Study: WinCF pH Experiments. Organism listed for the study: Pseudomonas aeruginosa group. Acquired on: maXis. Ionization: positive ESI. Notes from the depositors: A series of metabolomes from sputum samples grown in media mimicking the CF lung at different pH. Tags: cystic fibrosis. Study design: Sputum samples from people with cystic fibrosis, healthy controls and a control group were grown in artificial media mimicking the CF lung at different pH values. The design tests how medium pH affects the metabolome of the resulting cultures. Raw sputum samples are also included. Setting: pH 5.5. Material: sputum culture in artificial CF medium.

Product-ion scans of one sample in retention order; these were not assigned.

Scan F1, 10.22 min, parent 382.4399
111.0810	122
125.0027	221
161.1266	126
184.0731	182
193.1598	132
264.2675	254
310.3083	159
311.2720	145
349.3039	234
382.4399	999

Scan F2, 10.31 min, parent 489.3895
97.1032	587
124.0829	686
237.1194	580
244.0255	595
270.3116	923
283.1918	541
310.2943	564
444.3954	747
487.2389	648
487.4203	999

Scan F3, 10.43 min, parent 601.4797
110.0776	114
130.0670	119
159.1209	125
161.1347	126
163.1547	103
181.0989	108
598.6334	128
599.4554	167
599.5436	108
601.4798	999

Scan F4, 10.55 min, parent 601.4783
85.1015	52
124.0892	54
273.2517	57
556.8195	49
587.6052	53
598.6227	49
599.4498	54
599.4823	48
599.6235	53
601.4784	999

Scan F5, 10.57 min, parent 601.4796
86.1002	70
97.0993	74
146.1173	74
204.1441	68
319.1630	77
325.2394	70
377.3520	80
555.4696	79
579.6339	68
601.4803	999

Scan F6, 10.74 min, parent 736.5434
177.1196	82
184.0737	999
184.1213	73
185.0781	83
185.1152	64
591.5294	62
607.3948	89
663.4481	72
664.4472	92
734.5720	85

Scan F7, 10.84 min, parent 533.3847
101.0733	378
158.8772	350
161.1274	313
166.1213	345
270.3171	608
282.2798	999
284.2938	644
331.1534	354
352.3616	354
531.5609	354

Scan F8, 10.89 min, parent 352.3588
93.0705	99
96.0854	102
137.1019	112
146.1245	109
147.0535	122
158.1509	107
184.0722	120
284.2953	115
320.1759	104
352.3566	999

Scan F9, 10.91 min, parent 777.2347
184.0736	999
185.0772	223
355.0691	770
356.0683	184
371.1034	206
551.3354	202
597.4813	192
607.3970	233
608.3931	249
663.4589	396

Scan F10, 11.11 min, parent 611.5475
85.1025	205
109.1018	210
184.0763	295
282.2805	260
308.2962	286
438.4739	205
492.5612	193
608.5854	213
609.5276	245
611.5463	999

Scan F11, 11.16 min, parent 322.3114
85.0339	114
98.0558	131
110.0632	125
123.0439	131
132.0425	115
169.0857	153
303.2413	132
320.1837	121
320.3023	136
322.3120	999

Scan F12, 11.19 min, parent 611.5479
78.9898	177
184.0725	201
189.0901	165
268.3000	242
282.2781	210
367.2273	165
482.5428	169
523.4556	169
609.5080	177
611.5473	999

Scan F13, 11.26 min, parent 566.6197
281.2915	467
282.2776	480
282.3136	999
308.2952	439
310.3078	835
311.3067	489
563.4586	433
564.4609	470
564.6050	591
566.6131	619

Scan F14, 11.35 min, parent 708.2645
184.0733	278
563.5443	141
663.4542	158
667.2356	999
667.2927	147
668.2390	293
669.2327	441
670.2451	115
704.5261	136
708.2645	296

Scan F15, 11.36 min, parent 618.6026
95.0826	273
109.0789	234
124.0853	316
217.1123	211
234.2053	247
264.2707	566
334.3253	244
615.5275	264
616.5768	384
618.5955	999

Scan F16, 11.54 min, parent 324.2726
105.9135	114
107.0481	163
112.0289	131
113.0255	122
141.0940	116
147.0297	146
149.0929	127
166.0981	116
286.3085	181
324.2719	999

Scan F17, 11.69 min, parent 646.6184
76.9623	135
124.0965	147
139.1500	137
205.1250	174
264.2685	999
265.2710	215
282.2751	166
632.6327	164
644.6202	137
646.6099	272

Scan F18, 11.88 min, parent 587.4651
97.0988	126
97.1208	131
306.2841	150
308.2951	856
309.2997	211
325.3217	395
453.4866	139
519.2701	134
584.6225	145
587.4630	999

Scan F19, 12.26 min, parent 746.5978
184.0740	999
185.0780	246
285.1625	114
576.5139	164
605.5541	641
606.5575	246
742.6171	122
744.8444	127
744.8575	144
746.6050	716

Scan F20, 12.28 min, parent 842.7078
184.0728	999
252.2713	182
264.2723	535
292.2991	158
563.2316	133
619.2951	131
644.6313	373
646.6376	156
662.6389	214
824.6877	202

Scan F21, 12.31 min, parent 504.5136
120.0766	284
123.1168	263
149.0300	288
250.2478	280
309.2875	255
419.2957	267
447.2985	563
501.4223	362
502.3822	325
504.5146	999

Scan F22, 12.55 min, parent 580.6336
181.9639	157
254.2852	230
282.3145	249
311.2895	182
492.5515	320
520.5768	190
536.5764	999
537.5731	313
545.5356	146
578.6553	163

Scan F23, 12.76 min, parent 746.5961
117.0888	101
184.0729	999
211.1698	114
335.1533	97
603.5485	125
605.5428	621
606.5502	337
743.5742	138
744.5716	151
746.6012	458

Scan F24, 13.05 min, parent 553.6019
254.2867	184
270.2793	184
282.3139	155
283.3150	106
311.2963	166
508.5443	999
509.5479	594
510.5512	170
550.6276	301
551.6335	313

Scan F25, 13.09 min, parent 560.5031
124.0841	31
162.1031	18
184.1781	18
215.1412	17
264.2658	17
291.1999	17
309.0395	22
543.5098	17
558.5624	34
560.5029	999

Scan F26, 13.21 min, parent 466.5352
135.0447	67
140.0851	89
145.1772	80
231.1401	75
242.2799	115
254.0921	67
274.2686	71
285.1357	67
331.1493	68
466.5349	999

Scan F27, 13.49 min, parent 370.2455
81.8759	184
124.0873	999
148.0859	142
162.0621	140
224.9860	144
232.8959	144
241.1338	164
268.2668	357
277.9378	179
322.8635	162
